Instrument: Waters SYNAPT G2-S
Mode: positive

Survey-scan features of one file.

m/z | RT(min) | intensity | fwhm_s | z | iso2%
250.859 | 0.38 | 8.9e3 | 9 | - | -
668.464 | 0.38 | 8.8e3 | 12 | - | -
307.136 | 0.38 | 8.7e3 | 15 | - | -
373.261 | 0.38 | 8.7e3 | 12 | - | -
387.276 | 0.38 | 8.6e3 | 14 | - | -
152.063 | 0.38 | 8.6e3 | 9 | - | -
471.056 | 0.38 | 8.5e3 | 16 | - | -
485.129 | 0.38 | 8.4e3 | 6 | - | -
612.555 | 0.38 | 8.4e3 | 9 | - | -
356.191 | 0.38 | 8.4e3 | 14 | - | -
153.070 | 0.38 | 8.0e3 | 10 | - | -
285.243 | 0.38 | 8.0e3 | 16 | - | -
109.065 | 0.38 | 7.8e3 | 13 | - | -
366.209 | 0.38 | 7.8e3 | 14 | - | -
477.249 | 0.38 | 7.7e3 | 13 | - | -
347.186 | 0.38 | 7.6e3 | 14 | - | -
146.975 | 0.38 | 7.5e3 | 15 | - | -
192.980 | 0.38 | 7.4e3 | 18 | - | -
102.948 | 0.38 | 7.2e3 | 15 | - | -
391.141 | 0.38 | 7.2e3 | 8 | - | -
403.215 | 0.38 | 7.1e3 | 15 | - | -
563.161 | 0.38 | 7.0e3 | 5 | - | -
114.957 | 0.38 | 6.9e3 | 14 | - | -
364.834 | 0.38 | 6.8e3 | 6 | - | -
655.456 | 0.38 | 6.8e3 | 10 | - | -
473.320 | 0.38 | 6.7e3 | 8 | - | -
494.565 | 0.38 | 6.6e3 | 6 | - | -
626.571 | 0.38 | 6.6e3 | 7 | - | -
599.323 | 0.38 | 6.6e3 | 8 | - | -
172.863 | 0.38 | 6.5e3 | 7 | - | -
384.219 | 0.38 | 6.4e3 | 13 | - | -
571.293 | 0.38 | 6.2e3 | 6 | - | -
333.151 | 0.38 | 6.1e3 | 20 | - | -
767.098 | 0.38 | 6.1e3 | 7 | - | -
765.098 | 0.38 | 6.1e3 | 6 | - | -
71.086 | 0.38 | 6.1e3 | 18 | - | -
236.879 | 0.38 | 6.1e3 | 7 | - | -
491.209 | 0.38 | 6.1e3 | 9 | - | -
719.095 | 0.38 | 6.0e3 | 5 | - | -
669.621 | 0.38 | 5.9e3 | 10 | - | -
